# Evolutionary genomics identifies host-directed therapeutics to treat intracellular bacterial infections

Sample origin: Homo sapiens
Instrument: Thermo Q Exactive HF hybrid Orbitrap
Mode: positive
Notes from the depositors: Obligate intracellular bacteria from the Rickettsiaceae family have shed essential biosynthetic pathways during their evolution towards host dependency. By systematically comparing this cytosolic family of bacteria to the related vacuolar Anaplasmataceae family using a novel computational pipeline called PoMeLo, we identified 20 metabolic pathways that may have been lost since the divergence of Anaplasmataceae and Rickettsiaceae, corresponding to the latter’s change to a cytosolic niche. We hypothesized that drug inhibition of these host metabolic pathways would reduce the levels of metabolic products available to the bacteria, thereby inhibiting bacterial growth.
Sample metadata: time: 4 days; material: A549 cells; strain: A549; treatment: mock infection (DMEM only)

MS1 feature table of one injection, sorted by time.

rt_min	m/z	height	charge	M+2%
0.52	226.1800	1.1e7	1	-
0.52	331.2086	1.1e7	-	-
0.52	326.2533	5.5e6	1	-
0.52	324.2376	2.8e6	-	-
0.52	392.2276	2.0e6	1	-
0.52	362.2169	2.0e6	1	-
0.52	247.1109	1.8e6	-	-
0.52	348.2013	1.5e6	-	-
0.52	397.1831	1.5e6	1	-
0.52	420.2590	1.4e6	1	-
0.52	434.2382	1.1e6	1	-
0.52	436.2540	1.1e6	1	-
0.52	329.1932	1.1e6	-	-
0.52	406.2436	1.1e6	-	-
0.52	374.2171	9.8e5	1	-
0.52	388.2326	9.5e5	-	-
0.52	387.1986	9.4e5	-	-
0.52	464.2853	9.2e5	-	-
0.52	402.2484	8.6e5	-	-
0.53	882.5680	3.6e6	1	18
0.53	244.1906	3.6e6	1	-
0.53	266.1724	2.3e6	-	-
0.53	427.2802	2.0e6	1	-
0.53	334.1857	2.0e6	-	-
0.53	376.2327	1.6e6	1	-
0.53	404.2640	1.4e6	1	-
0.53	346.2221	1.3e6	-	-
0.53	455.2250	1.3e6	1	-
0.53	441.2093	1.2e6	1	-
0.53	418.2435	1.1e6	-	-
0.53	448.2540	1.1e6	-	-
0.53	418.2795	1.0e6	-	-
0.53	425.2144	9.7e5	-	-
0.53	384.5819	8.7e5	3	-
0.53	405.7770	8.6e5	-	-
0.54	576.3692	3.4e6	2	-
0.54	459.2196	1.3e6	1	-
0.54	364.2328	1.3e6	-	-
0.54	390.2481	1.1e6	1	-
0.54	360.2376	1.1e6	-	-
0.54	450.2697	9.6e5	-	-
0.54	401.1781	9.3e5	-	-
0.54	315.1776	1.5e6	-	-
0.54	517.2616	8.3e5	-	-
0.55	384.2953	7.0e6	1	-
0.55	293.1955	4.6e6	1	-
0.55	367.2688	3.2e6	-	-
0.55	350.2171	1.5e6	-	-
0.55	389.2505	1.4e6	-	-
0.55	310.2219	1.2e6	-	-
0.55	322.1858	1.2e6	-	-
0.55	392.2642	1.0e6	-	-
0.55	308.2065	1.0e6	-	-
0.55	299.1099	9.1e5	-	-
0.56	385.1830	2.6e6	1	-
0.56	394.2436	8.6e5	-	-
0.56	431.0946	3.2e6	1	-
0.56	408.2590	1.6e6	1	-
0.56	443.2250	1.5e6	1	-
0.56	302.9170	1.1e6	-	-
0.57	300.2894	3.5e6	1	-
0.57	641.4369	1.1e6	-	-
0.58	228.1957	1.1e7	1	-
0.58	250.1776	6.8e6	1	-
0.58	438.3212	2.5e6	1	-
0.58	430.3161	1.1e6	1	-
0.59	368.2638	2.7e6	1	25
0.59	442.3371	2.4e6	1	-
0.61	273.0907	8.6e5	1	-
0.61	279.0930	3.2e6	1	-
0.61	369.1881	1.4e6	-	-
0.62	713.4215	8.2e6	1	12
0.62	357.2142	2.6e6	2	-
0.62	754.4847	1.3e6	1	14
0.62	377.7458	9.7e5	-	-
0.62	571.3236	9.1e5	1	-
0.62	378.2482	8.4e5	-	-
0.63	348.2014	7.9e6	1	2
0.63	353.1568	1.1e6	1	-
0.64	304.1752	2.4e6	1	-
0.64	291.2163	5.0e6	1	-
0.64	308.2428	1.5e6	1	-
0.66	583.3767	1.5e6	2	-
0.66	343.2952	1.9e6	1	-
0.66	418.2434	9.3e5	1	-
0.66	423.1987	8.5e5	1	-
0.67	297.1329	1.5e6	1	-
0.68	448.2327	1.2e6	1	-
0.69	299.1825	2.3e6	1	-
0.69	277.2007	1.4e6	-	-
0.69	294.2272	1.1e6	1	-
0.69	322.2584	8.3e5	1	-
0.71	516.3324	1.5e6	1	-
0.71	366.2847	1.4e6	1	21
0.72	415.2112	4.1e6	1	4
0.72	460.2691	3.4e6	1	-
0.72	432.2378	3.1e6	1	-
0.72	288.2894	2.7e6	1	-
0.72	274.2737	1.5e6	1	-
0.72	437.1933	1.4e6	1	-
0.72	446.2536	1.2e6	1	-
0.74	453.1879	2.2e6	1	-
0.74	344.2790	1.1e6	1	-
0.75	448.2326	1.7e6	1	-
0.75	431.2062	1.6e6	1	-
0.76	721.4992	8.5e5	1	-
0.76	385.3169	1.3e6	1	-
0.77	442.4001	1.0e7	1	5
0.77	363.2614	7.5e6	1	4
0.77	399.3328	1.7e6	1	-
0.77	323.2689	1.4e6	-	-
0.78	356.3632	2.1e6	1	8
0.79	337.1043	2.0e6	1	-
0.81	288.1955	1.0e6	1	-
0.83	307.2476	1.7e6	1	-
0.84	230.2477	5.8e6	1	-
0.86	316.2844	9.3e5	1	-
0.87	337.2347	9.2e5	-	-
0.89	370.2949	1.5e6	1	2
0.89	254.2477	2.2e6	1	-
0.89	272.2582	1.4e6	1	-
0.90	468.3084	3.5e6	1	5
0.91	270.3153	1.0e6	1	-
0.93	354.2847	6.9e6	1	-
0.96	293.1349	2.7e6	1	9
0.96	380.2397	8.8e5	1	9
0.98	468.3084	4.1e6	1	4
0.99	334.2949	1.6e6	1	4
1.00	298.2738	9.0e6	1	2
1.00	280.2633	6.8e6	1	1
1.00	567.3641	1.4e6	1	8
1.00	570.3189	1.1e6	1	8
1.00	476.2769	9.0e5	1	-
1.01	316.3207	1.2e6	1	-
1.02	452.2770	1.2e6	1	5
1.04	496.3032	6.9e6	1	4
1.04	528.2720	2.9e6	1	5
1.05	495.3274	3.9e6	-	-
1.05	437.3736	1.5e6	-	-
1.05	459.3556	1.0e6	1	8
1.05	304.2996	3.4e6	1	2
1.06	355.2818	1.4e6	1	-
1.07	372.3106	8.0e6	1	3
1.09	422.3737	1.2e6	1	-
1.10	268.2633	1.8e6	1	-
1.10	286.2738	1.7e6	1	-
1.10	365.1357	9.2e5	1	-
1.11	526.2926	3.0e6	1	5
1.11	546.3190	2.1e6	1	6
1.12	544.3395	2.6e6	1	6
1.14	504.2718	2.7e6	1	6
1.15	502.2926	1.1e7	1	4
1.15	520.3398	2.5e6	1	-
1.16	335.1250	2.6e6	1	3
1.16	313.1431	2.5e6	1	3
1.16	524.2748	2.0e6	1	-
1.16	358.2009	1.8e6	1	-
1.16	414.2636	1.1e6	1	5
1.16	546.2567	1.0e6	1	-
1.17	300.2895	4.3e6	1	2
1.17	351.0990	1.1e6	1	6
1.18	480.2719	2.8e6	1	5
1.19	478.2928	9.4e5	1	-
1.20	398.3263	4.6e6	1	4
1.20	544.3013	9.6e5	1	-
1.22	596.3345	2.4e6	1	-
1.23	318.3000	9.7e6	1	2
1.25	381.2972	2.3e6	1	4
1.25	538.4578	9.4e5	1	-
1.25	421.2322	1.6e6	1	-
1.26	554.2876	8.6e6	1	7
1.26	258.2790	4.0e6	1	2
1.26	486.3553	3.8e6	1	6
1.26	500.3709	3.7e6	1	5
1.26	520.3398	2.8e6	1	6
1.26	576.2694	1.2e6	1	5
1.26	444.3082	1.2e6	1	-
1.26	383.2037	1.1e6	1	-
1.28	286.2738	1.6e6	1	-
1.29	308.2792	1.3e6	1	-
1.30	291.2526	1.4e6	1	-
1.31	340.2302	4.1e6	1	4
1.31	266.2840	2.6e6	1	-
1.32	548.3345	6.5e6	1	6
1.32	552.2695	4.8e6	1	-
1.32	298.3466	2.8e6	1	-
1.32	574.2513	2.1e6	1	-
1.32	384.3945	1.9e6	1	-
1.32	389.2683	1.5e6	1	-
1.32	321.1662	2.3e6	1	13
1.32	491.3605	8.3e5	1	-
1.35	252.2684	2.2e6	1	-
1.35	546.3553	1.1e6	1	-
1.35	264.2683	9.5e5	-	-
1.36	322.2713	4.4e6	1	-
1.37	518.3215	2.9e6	1	-
1.37	506.2878	2.6e6	1	7
1.37	504.3084	8.2e5	1	-
1.38	598.3503	9.1e5	1	-
1.40	394.3291	1.5e6	1	-
1.40	372.3471	1.6e6	1	-
1.40	518.2881	9.1e5	1	-
1.41	270.1850	2.5e6	1	-
1.41	408.3233	1.5e6	1	-
1.42	528.3085	1.0e6	1	-
1.47	501.3253	4.1e6	1	-
1.48	546.3526	3.5e6	-	-
1.49	677.5283	1.2e6	-	-
1.49	786.5787	1.3e6	1	-
1.49	511.2850	9.7e5	-	-
1.49	592.3758	9.3e5	-	-
1.49	648.4944	9.0e5	-	-
1.50	661.5062	1.1e7	1	11
1.50	608.3703	6.9e6	1	9
1.50	518.3209	6.4e6	1	-
1.50	546.3707	6.2e6	1	5
1.50	547.3534	4.1e6	1	-
1.50	529.3990	3.5e6	1	-
1.50	431.2343	1.8e6	1	-
1.50	525.2526	1.5e6	-	-
1.50	672.3471	1.4e6	1	-
1.50	1005.6189	1.3e6	-	-
1.50	1004.6150	1.3e6	-	-
1.50	1018.6425	1.2e6	1	-
1.50	973.5852	9.6e5	1	-
1.50	990.6116	9.0e5	1	-
1.51	689.5373	4.3e6	1	-
1.51	263.0465	2.3e6	-	-
1.51	995.5682	1.3e6	1	-
1.51	319.1089	1.2e6	-	-
1.51	982.6282	1.1e6	1	-
1.52	675.5218	1.1e7	1	-
1.52	545.3502	8.7e6	-	-
1.52	510.2821	4.2e6	-	-
1.52	375.1715	1.5e6	-	-
1.52	355.2885	9.5e5	-	-
1.52	301.7920	2.1e6	-	-
1.53	788.5945	1.1e7	1	18
1.53	544.3370	4.3e6	-	-
1.53	647.4920	1.8e6	-	-
1.53	632.4547	1.7e6	1	-
1.54	454.2925	6.7e6	1	-
1.54	284.2944	2.3e6	1	-
1.54	384.3944	9.3e5	-	-
1.54	1089.8923	8.8e5	1	-
1.54	434.3391	4.7e6	-	-
1.54	476.2746	1.1e6	-	-
1.55	603.4032	1.8e6	1	-
1.55	598.3503	1.2e6	1	-
1.56	435.3425	1.2e6	1	-
1.57	480.3083	5.7e6	1	6
1.57	532.3038	1.9e6	-	-
1.57	502.2908	1.3e6	1	-
1.58	546.3172	1.0e6	1	-
1.58	332.3308	4.0e6	1	4
1.59	403.2323	1.0e7	1	4
1.59	448.2902	6.5e6	1	5
1.59	490.3372	3.2e6	1	6
1.59	504.3529	3.1e6	1	8
1.59	434.2746	2.8e6	1	-
1.59	441.1883	1.6e6	1	6
1.59	476.3219	1.1e6	1	-
1.59	305.2683	9.3e5	1	-
1.60	329.1591	1.1e6	1	-
1.61	556.3031	3.1e6	1	6
1.62	624.3881	1.5e6	1	8
1.64	551.3810	7.0e6	1	5
1.64	528.3930	5.4e6	-	-
1.64	300.2894	2.3e6	1	-
1.65	544.3372	2.4e6	-	-
1.68	574.3502	7.1e6	1	8
1.68	601.3346	2.1e6	1	7
1.68	583.3237	1.4e6	1	8
1.69	487.3522	4.7e6	1	5
1.69	527.3412	4.1e6	1	-
1.69	562.4019	1.1e6	1	-
1.69	492.3237	1.0e6	1	-
1.70	480.3101	5.6e6	1	-
1.71	526.3139	2.9e6	1	4
1.71	548.3705	1.4e6	1	-
1.71	502.2913	1.0e6	1	-
1.72	502.3264	1.7e6	1	-
1.74	532.3034	1.1e7	1	5
1.74	554.2849	1.5e6	1	8
1.74	510.3555	8.7e5	1	-
1.75	284.3309	1.7e6	1	-
1.76	572.3321	3.5e6	1	-
1.77	504.3422	8.2e6	1	5
1.77	600.3658	1.5e6	1	-
1.78	460.2797	4.2e6	1	4
1.78	564.3939	9.9e5	1	-
1.80	426.3575	9.0e6	1	4
1.81	538.3503	9.7e5	1	-
1.82	508.3034	1.1e7	1	5
1.82	268.2997	4.0e6	1	2
1.82	530.2853	1.7e6	1	-
1.82	367.2839	9.8e5	1	-
1.82	552.2673	9.6e5	1	-
1.83	402.3576	2.2e6	1	4
1.83	558.3191	1.4e6	1	-
1.84	440.3138	2.9e6	1	4
1.85	608.3921	1.9e6	1	-
1.85	548.3711	9.7e5	1	-
1.86	284.2946	3.3e6	1	-
1.87	506.3606	4.7e6	1	5
1.87	510.3555	1.1e6	1	5
1.90	326.3778	3.1e6	1	3
1.90	538.3503	1.1e6	1	5
1.92	429.2610	3.7e6	1	4
1.92	407.2788	1.7e6	1	3
1.92	452.3367	1.2e6	1	5
1.92	494.3836	8.3e5	1	6
1.93	530.3584	9.2e5	1	-
1.94	464.3133	4.6e6	1	4
1.94	576.3658	2.5e6	1	6
1.94	251.0466	8.4e5	1	-
1.95	314.3050	3.1e6	1	-
1.97	512.4154	9.2e5	1	-
1.98	468.3894	1.3e6	1	6
1.99	424.3630	1.5e6	1	-
2.00	516.3319	5.3e6	1	7
2.00	523.2458	2.7e6	1	8
2.00	494.3605	9.0e5	1	-
2.00	530.3479	1.0e7	1	7
2.00	507.2717	9.2e6	1	6
2.00	485.2897	7.7e6	1	8
2.00	586.4102	6.4e6	1	8
2.00	543.3428	5.4e6	1	5
2.00	572.3946	2.9e6	1	11
2.00	529.3274	2.4e6	-	-
2.00	558.3789	1.9e6	1	8
2.00	263.1575	1.4e6	1	5
2.01	376.3184	3.1e6	1	3
2.01	336.3258	2.8e6	1	4
2.02	503.3414	2.5e6	1	4
2.02	350.3262	9.5e5	-	-
2.05	666.4339	1.6e6	1	10
2.07	392.3132	3.1e6	1	4
2.07	415.3890	1.5e6	1	4
2.07	457.4362	1.0e6	1	5
2.07	471.4519	1.0e6	1	6
2.11	524.3711	1.8e6	1	6
2.12	352.3208	6.1e6	1	3
2.12	374.3027	4.0e6	1	3
2.12	439.4257	1.6e6	1	5
2.13	410.3739	1.4e6	1	-
2.13	453.4412	1.4e6	1	4
2.13	494.3604	1.0e6	1	-
2.19	436.3549	4.6e6	1	4
2.26	550.3866	8.8e5	1	7
2.30	546.3529	6.0e6	1	7
2.30	602.3815	9.3e5	1	9
2.31	360.3622	1.3e6	1	-
2.33	333.2997	9.7e5	1	-
2.35	352.3208	1.1e6	1	-
2.37	504.3060	3.8e6	1	5
2.37	526.2882	2.1e6	1	5
2.39	560.3347	1.5e6	1	7
2.40	358.3676	8.2e6	1	3
2.43	425.2870	2.0e6	1	4
2.44	420.3317	5.4e6	1	4
2.44	352.3207	9.4e5	-	-
2.45	550.3867	3.6e6	1	6
2.45	650.4391	3.6e6	1	12
2.45	428.3733	2.5e6	1	2
2.45	555.3726	1.4e6	1	5
2.47	369.3838	1.7e6	1	3
2.49	354.3363	1.5e6	1	-
2.49	376.3184	8.2e5	-	-
2.51	314.3415	2.6e6	1	3
2.59	676.4545	8.4e5	1	-
2.60	530.3580	1.4e6	1	-
2.62	430.2748	4.2e6	1	-
2.62	470.2146	1.7e6	1	50
2.62	270.3153	1.1e6	1	-
2.62	654.3316	4.2e6	1	8
2.62	738.4254	1.5e6	1	8
2.62	637.3049	1.2e6	1	10
2.62	682.3634	9.7e5	1	9
2.63	724.4097	1.5e6	1	10
2.67	399.3943	1.2e6	1	-
2.68	354.3364	5.2e6	1	4
2.68	376.3184	4.2e6	1	3
2.68	412.3897	2.2e6	1	3
2.68	336.3258	1.8e6	1	3
2.68	441.4412	1.5e6	1	6
2.68	455.4570	1.4e6	1	5
2.68	532.3737	1.1e6	1	6
2.68	398.3740	9.3e5	1	-
2.68	430.3890	1.6e6	1	5
2.71	488.3112	3.6e6	1	4
2.71	510.2934	2.0e6	1	5
2.77	672.5258	1.0e6	1	10
2.78	468.3455	1.1e6	1	7
2.79	628.4995	1.4e6	1	8
2.81	584.4732	1.8e6	1	8
2.81	328.3208	1.0e6	1	2
2.82	540.4471	2.3e6	1	7
2.83	342.3365	6.5e6	1	3
2.84	496.4207	2.2e6	1	5
